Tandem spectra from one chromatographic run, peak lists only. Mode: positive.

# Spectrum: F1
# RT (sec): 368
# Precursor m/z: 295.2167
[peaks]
277.2151; 999
278.2228; 181
226.9505; 147
243.2141; 123
81.0729; 105
293.2457; 103
161.1359; 101
195.1359; 101
95.0482; 99
117.9569; 97
295.2203; 97
165.1242; 95
151.1064; 94
207.1424; 84
252.1003; 83
277.1776; 83
187.1504; 81
249.1982; 80
95.0822; 79
231.2112; 74
276.9463; 70
179.1412; 69
241.1066; 68
219.1710; 62
107.0837; 59
270.1884; 55
273.1358; 51
251.9980; 41
266.1664; 34
$$$$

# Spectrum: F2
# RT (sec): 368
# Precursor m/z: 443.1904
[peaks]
439.1793; 999
298.0724; 735
419.1683; 705
441.3058; 674
239.0770; 668
304.9027; 607
437.2040; 607
177.1679; 601
134.0847; 582
206.1097; 570
371.1322; 564
89.0545; 539
233.0843; 521
176.8993; 515
367.9329; 515
379.2188; 515
433.0143; 509
133.0857; 496
201.1527; 496
369.2010; 490
372.1951; 490
380.2389; 472
211.1461; 466
121.1030; 454
231.1756; 454
361.2196; 454
241.1938; 448
217.0795; 441
363.2479; 441
361.2549; 429
414.2480; 429
363.3097; 423
155.1075; 417
358.8822; 411
273.2237; 405
406.1634; 405
$$$$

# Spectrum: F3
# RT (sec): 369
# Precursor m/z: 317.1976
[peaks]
183.0842; 999
295.1803; 921
265.0147; 903
217.1481; 886
299.0527; 817
226.1004; 799
102.0936; 730
212.9149; 686
230.9881; 574
315.1313; 564
242.1090; 556
294.9474; 556
254.1253; 530
168.1402; 521
261.0982; 399
89.0548; 148
$$$$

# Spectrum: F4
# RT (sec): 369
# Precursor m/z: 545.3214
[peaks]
543.3695; 999
193.1285; 890
357.2247; 860
527.3177; 741
431.2661; 711
365.1382; 686
227.1150; 596
403.2517; 586
175.1497; 581
277.8714; 576
229.1092; 572
461.2875; 567
117.0912; 562
309.2743; 542
135.1175; 532
324.1161; 522
467.7620; 507
99.0800; 492
316.1776; 487
434.4897; 482
265.1628; 457
537.3223; 447
253.1641; 442
263.1206; 442
177.1114; 437
402.2427; 427
367.2712; 422
179.1040; 417
442.5025; 417
543.2817; 417
525.3112; 412
189.1104; 407
387.2027; 397
500.8716; 397
184.1116; 393
181.0878; 388
$$$$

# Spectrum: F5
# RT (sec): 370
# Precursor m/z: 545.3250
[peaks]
543.3239; 999
184.0710; 456
491.3432; 421
204.9793; 413
401.2107; 409
482.2576; 405
542.6426; 405
193.0760; 401
177.1118; 393
239.2011; 389
339.1831; 389
494.4737; 386
287.1400; 378
277.0932; 374
527.3270; 362
133.0840; 358
224.8888; 354
317.2101; 354
498.4957; 354
109.1019; 350
365.3216; 346
395.1663; 346
259.0785; 330
153.0872; 319
214.1660; 319
331.2233; 319
367.0174; 319
327.2386; 315
377.2349; 315
391.8755; 311
199.1007; 299
419.2633; 299
321.2385; 295
384.7848; 287
417.2772; 287
467.2878; 283
$$$$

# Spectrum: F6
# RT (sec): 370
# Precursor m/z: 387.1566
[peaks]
369.1629; 999
190.9541; 259
351.1448; 152
335.1613; 121
307.2024; 104
370.1593; 101
154.9294; 99
385.2230; 85
151.1145; 83
117.0886; 78
133.0648; 76
113.9587; 72
369.4474; 70
348.8380; 63
333.1380; 63
327.1448; 61
293.9238; 59
309.1166; 55
237.2165; 54
353.2222; 54
367.1456; 54
199.1490; 53
343.2440; 50
370.8832; 48
352.4313; 43
358.4171; 40
334.8618; 38
351.2631; 38
371.1863; 38
215.0615; 36
385.0139; 35
385.2841; 25
372.2321; 22
$$$$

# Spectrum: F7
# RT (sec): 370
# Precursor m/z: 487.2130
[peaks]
422.8808; 999
485.3164; 877
367.2790; 850
333.2313; 809
342.1538; 802
147.0755; 680
376.3382; 673
137.0086; 660
269.9144; 646
378.9997; 618
224.1279; 612
485.2270; 598
347.2062; 592
219.1004; 578
103.0581; 564
231.1182; 558
443.0568; 524
304.9701; 510
444.2686; 510
165.0930; 496
353.1967; 490
302.8842; 483
410.1985; 483
109.0728; 476
227.1217; 476
401.2404; 462
245.0680; 455
408.1050; 449
467.0597; 435
379.2115; 428
419.9260; 428
407.2634; 421
484.2379; 408
423.2543; 387
303.1916; 381
351.9954; 381
$$$$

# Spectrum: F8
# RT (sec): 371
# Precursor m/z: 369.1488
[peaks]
154.9330; 999
190.9529; 674
333.1469; 536
192.8753; 503
136.9188; 463
256.1252; 436
208.9617; 433
264.1300; 399
322.9278; 362
227.1546; 355
317.1555; 355
279.9142; 332
168.0780; 322
135.1152; 318
351.1905; 295
239.9047; 292
367.2728; 288
186.0127; 282
215.9814; 282
351.3921; 282
109.0370; 278
203.9554; 268
277.2158; 265
99.0428; 258
351.1483; 248
269.0993; 245
249.2200; 231
275.0674; 228
317.0623; 215
255.2058; 201
367.1351; 201
353.1707; 195
303.1009; 191
$$$$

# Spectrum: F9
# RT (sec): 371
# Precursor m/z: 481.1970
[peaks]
419.2690; 999
243.1604; 467
479.2920; 434
241.1467; 382
357.2272; 368
107.0824; 331
261.1736; 308
287.1892; 271
259.1428; 265
375.2381; 257
331.2137; 243
364.7054; 241
419.3120; 238
399.2335; 236
328.1755; 234
240.8430; 230
259.1776; 226
291.0344; 216
300.9805; 210
317.1715; 197
223.1399; 195
336.9449; 195
401.2764; 195
313.2077; 191
329.1776; 191
139.1132; 183
189.0326; 164
439.7985; 164
333.1901; 154
411.2191; 154
478.2633; 154
297.2023; 150
445.2976; 150
275.0868; 142
399.2603; 142
253.1193; 138
$$$$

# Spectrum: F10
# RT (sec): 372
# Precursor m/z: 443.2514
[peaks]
363.3076; 999
333.0940; 309
220.9750; 296
365.3158; 136
195.1400; 114
270.1385; 103
364.3216; 103
365.1725; 94
195.1226; 93
433.2480; 84
340.1617; 84
351.3688; 81
358.2186; 80
251.0895; 78
438.2001; 77
441.3596; 75
435.9802; 73
113.1343; 68
221.9768; 67
95.0956; 65
165.0947; 65
202.9610; 64
419.1700; 64
270.1105; 59
407.2692; 59
230.1173; 55
328.8629; 55
388.8880; 54
327.1927; 54
424.1849; 54
439.1899; 54
319.2065; 53
388.1725; 52
400.8871; 51
397.2565; 44
427.3271; 41
$$$$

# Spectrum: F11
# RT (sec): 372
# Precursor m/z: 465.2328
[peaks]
385.2918; 999
386.2970; 143
387.2959; 116
247.8854; 98
359.8676; 94
352.2191; 90
289.1510; 87
181.0850; 81
182.0305; 76
131.1048; 74
198.9646; 65
365.1394; 63
433.7577; 61
352.0302; 59
287.2399; 56
431.2700; 56
456.8509; 54
333.2605; 53
465.2377; 53
235.1126; 52
419.2183; 51
428.3027; 49
387.2494; 44
107.0854; 40
311.0888; 38
326.1228; 38
294.3546; 37
369.1809; 37
463.2585; 37
321.8114; 36
449.3043; 35
343.1946; 34
242.9575; 26
428.8386; 26
392.8304; 25
446.3357; 20
$$$$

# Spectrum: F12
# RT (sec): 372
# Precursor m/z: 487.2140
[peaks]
485.3196; 999
485.2801; 498
377.1643; 416
229.1428; 413
407.2697; 380
319.9105; 372
445.2166; 372
332.1584; 343
466.6897; 335
161.0977; 332
214.1180; 321
299.1869; 317
407.3692; 317
410.7831; 313
468.3419; 306
209.1276; 302
213.1876; 295
303.2845; 295
329.2749; 295
222.1376; 291
314.2849; 265
218.0772; 258
367.1546; 254
246.1418; 251
471.3400; 251
133.0882; 243
190.0733; 243
195.1573; 240
314.8577; 240
432.1920; 236
248.1562; 232
472.7744; 225
298.2694; 217
470.3476; 210
403.0011; 188
271.2044; 184
$$$$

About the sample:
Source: Homo sapiens
Mass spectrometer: maXis
Sample: clinical group: healthy; extract: ethanol-water 1:1; method: C18 reverse phase, ESI positive, maXis; material: facial skin swab
Study: Shiseido skin samples
